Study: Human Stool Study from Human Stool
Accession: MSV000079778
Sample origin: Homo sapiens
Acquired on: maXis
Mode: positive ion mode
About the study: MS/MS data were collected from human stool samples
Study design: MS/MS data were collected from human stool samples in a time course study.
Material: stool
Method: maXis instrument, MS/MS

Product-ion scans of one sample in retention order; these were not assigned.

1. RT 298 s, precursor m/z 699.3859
peakList:
- {mass: 111.045, relInt: 62}
- {mass: 133.088, relInt: 190}
- {mass: 166.088, relInt: 59}
- {mass: 177.112, relInt: 103}
- {mass: 228.168, relInt: 67}
- {mass: 229.153, relInt: 68}
- {mass: 261.133, relInt: 62}
- {mass: 305.160, relInt: 104}
- {mass: 331.176, relInt: 128}
- {mass: 349.188, relInt: 71}
- {mass: 375.200, relInt: 74}
- {mass: 393.215, relInt: 73}
- {mass: 437.239, relInt: 90}
- {mass: 463.258, relInt: 59}
- {mass: 696.373, relInt: 214}
- {mass: 696.875, relInt: 138}
- {mass: 697.359, relInt: 96}
- {mass: 699.383, relInt: 999}

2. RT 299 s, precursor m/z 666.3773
peakList:
- {mass: 133.088, relInt: 999}
- {mass: 177.113, relInt: 453}
- {mass: 215.141, relInt: 240}
- {mass: 221.144, relInt: 251}
- {mass: 229.114, relInt: 219}
- {mass: 261.130, relInt: 233}
- {mass: 287.148, relInt: 348}
- {mass: 305.161, relInt: 332}
- {mass: 349.189, relInt: 765}
- {mass: 389.184, relInt: 275}
- {mass: 393.209, relInt: 640}
- {mass: 437.236, relInt: 560}
- {mass: 438.246, relInt: 287}
- {mass: 481.262, relInt: 539}
- {mass: 507.284, relInt: 264}
- {mass: 525.289, relInt: 565}
- {mass: 569.325, relInt: 276}
- {mass: 666.382, relInt: 248}

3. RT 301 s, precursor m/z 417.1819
peakList:
- {mass: 107.050, relInt: 999}
- {mass: 108.053, relInt: 184}
- {mass: 130.067, relInt: 772}
- {mass: 131.069, relInt: 175}
- {mass: 144.079, relInt: 132}
- {mass: 146.061, relInt: 267}
- {mass: 159.094, relInt: 142}
- {mass: 167.073, relInt: 128}
- {mass: 168.103, relInt: 132}
- {mass: 180.109, relInt: 175}
- {mass: 188.072, relInt: 898}
- {mass: 189.076, relInt: 318}
- {mass: 225.124, relInt: 123}
- {mass: 233.123, relInt: 121}
- {mass: 236.102, relInt: 241}
- {mass: 294.113, relInt: 864}
- {mass: 295.114, relInt: 276}
- {mass: 323.101, relInt: 126}

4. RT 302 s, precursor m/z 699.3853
peakList:
- {mass: 133.087, relInt: 82}
- {mass: 144.078, relInt: 36}
- {mass: 173.081, relInt: 25}
- {mass: 177.113, relInt: 36}
- {mass: 217.106, relInt: 35}
- {mass: 261.131, relInt: 36}
- {mass: 305.160, relInt: 41}
- {mass: 349.182, relInt: 49}
- {mass: 393.212, relInt: 35}
- {mass: 437.238, relInt: 35}
- {mass: 481.266, relInt: 69}
- {mass: 525.290, relInt: 32}
- {mass: 569.322, relInt: 39}
- {mass: 696.374, relInt: 147}
- {mass: 696.879, relInt: 109}
- {mass: 697.379, relInt: 94}
- {mass: 697.871, relInt: 40}
- {mass: 699.382, relInt: 999}

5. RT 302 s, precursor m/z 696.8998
peakList:
- {mass: 111.046, relInt: 189}
- {mass: 133.086, relInt: 999}
- {mass: 155.073, relInt: 232}
- {mass: 177.112, relInt: 354}
- {mass: 239.149, relInt: 200}
- {mass: 243.124, relInt: 191}
- {mass: 261.131, relInt: 210}
- {mass: 283.173, relInt: 204}
- {mass: 305.159, relInt: 252}
- {mass: 331.179, relInt: 212}
- {mass: 349.185, relInt: 267}
- {mass: 393.211, relInt: 265}
- {mass: 437.237, relInt: 545}
- {mass: 438.239, relInt: 207}
- {mass: 481.263, relInt: 453}
- {mass: 482.272, relInt: 267}
- {mass: 525.290, relInt: 333}
- {mass: 569.320, relInt: 253}

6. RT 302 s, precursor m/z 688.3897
peakList:
- {mass: 133.087, relInt: 999}
- {mass: 155.072, relInt: 485}
- {mass: 173.126, relInt: 369}
- {mass: 177.114, relInt: 681}
- {mass: 199.100, relInt: 453}
- {mass: 215.143, relInt: 404}
- {mass: 243.124, relInt: 467}
- {mass: 261.133, relInt: 567}
- {mass: 287.149, relInt: 391}
- {mass: 305.160, relInt: 371}
- {mass: 349.181, relInt: 428}
- {mass: 393.213, relInt: 581}
- {mass: 394.216, relInt: 410}
- {mass: 437.233, relInt: 640}
- {mass: 481.267, relInt: 467}
- {mass: 482.268, relInt: 516}
- {mass: 525.290, relInt: 550}
- {mass: 569.321, relInt: 457}

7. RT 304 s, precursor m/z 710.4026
peakList:
- {mass: 120.082, relInt: 433}
- {mass: 126.057, relInt: 482}
- {mass: 133.086, relInt: 891}
- {mass: 137.061, relInt: 383}
- {mass: 177.112, relInt: 768}
- {mass: 217.106, relInt: 442}
- {mass: 226.119, relInt: 429}
- {mass: 261.132, relInt: 570}
- {mass: 305.159, relInt: 852}
- {mass: 331.174, relInt: 493}
- {mass: 349.184, relInt: 999}
- {mass: 393.209, relInt: 579}
- {mass: 437.239, relInt: 651}
- {mass: 438.237, relInt: 579}
- {mass: 481.261, relInt: 719}
- {mass: 482.268, relInt: 444}
- {mass: 517.267, relInt: 521}
- {mass: 535.291, relInt: 376}

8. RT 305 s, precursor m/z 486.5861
peakList:
- {mass: 120.082, relInt: 225}
- {mass: 159.093, relInt: 224}
- {mass: 196.108, relInt: 370}
- {mass: 197.118, relInt: 211}
- {mass: 233.071, relInt: 268}
- {mass: 277.100, relInt: 241}
- {mass: 299.139, relInt: 224}
- {mass: 335.141, relInt: 231}
- {mass: 345.146, relInt: 999}
- {mass: 349.148, relInt: 250}
- {mass: 361.189, relInt: 416}
- {mass: 393.216, relInt: 208}
- {mass: 437.241, relInt: 588}
- {mass: 438.242, relInt: 206}
- {mass: 481.265, relInt: 301}
- {mass: 482.267, relInt: 229}
- {mass: 484.290, relInt: 203}
- {mass: 486.581, relInt: 248}

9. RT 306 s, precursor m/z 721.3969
peakList:
- {mass: 95.051, relInt: 36}
- {mass: 99.046, relInt: 46}
- {mass: 113.060, relInt: 44}
- {mass: 133.087, relInt: 151}
- {mass: 134.090, relInt: 42}
- {mass: 155.069, relInt: 60}
- {mass: 177.111, relInt: 92}
- {mass: 287.148, relInt: 35}
- {mass: 331.175, relInt: 38}
- {mass: 343.164, relInt: 36}
- {mass: 349.179, relInt: 47}
- {mass: 393.208, relInt: 52}
- {mass: 437.232, relInt: 61}
- {mass: 481.261, relInt: 83}
- {mass: 718.387, relInt: 145}
- {mass: 718.885, relInt: 65}
- {mass: 719.379, relInt: 70}
- {mass: 721.391, relInt: 999}

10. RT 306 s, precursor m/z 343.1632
peakList:
- {mass: 108.081, relInt: 278}
- {mass: 108.980, relInt: 189}
- {mass: 117.004, relInt: 187}
- {mass: 137.057, relInt: 242}
- {mass: 140.066, relInt: 171}
- {mass: 172.069, relInt: 164}
- {mass: 175.077, relInt: 260}
- {mass: 188.167, relInt: 319}
- {mass: 208.120, relInt: 162}
- {mass: 210.112, relInt: 194}
- {mass: 229.049, relInt: 187}
- {mass: 237.003, relInt: 169}
- {mass: 237.085, relInt: 178}
- {mass: 255.107, relInt: 221}
- {mass: 283.160, relInt: 171}
- {mass: 300.097, relInt: 182}
- {mass: 301.038, relInt: 315}
- {mass: 343.160, relInt: 999}

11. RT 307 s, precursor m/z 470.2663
peakList:
- {mass: 126.092, relInt: 52}
- {mass: 166.086, relInt: 122}
- {mass: 180.103, relInt: 84}
- {mass: 285.159, relInt: 65}
- {mass: 344.171, relInt: 85}
- {mass: 345.181, relInt: 999}
- {mass: 346.183, relInt: 191}
- {mass: 470.266, relInt: 572}

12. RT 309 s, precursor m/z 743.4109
peakList:
- {mass: 111.045, relInt: 73}
- {mass: 133.088, relInt: 141}
- {mass: 155.070, relInt: 38}
- {mass: 177.112, relInt: 92}
- {mass: 261.130, relInt: 39}
- {mass: 285.129, relInt: 37}
- {mass: 305.155, relInt: 46}
- {mass: 349.182, relInt: 64}
- {mass: 375.198, relInt: 44}
- {mass: 393.210, relInt: 82}
- {mass: 481.266, relInt: 73}
- {mass: 525.289, relInt: 80}
- {mass: 569.310, relInt: 53}
- {mass: 740.398, relInt: 113}
- {mass: 740.889, relInt: 162}
- {mass: 741.401, relInt: 80}
- {mass: 741.906, relInt: 38}
- {mass: 743.408, relInt: 999}
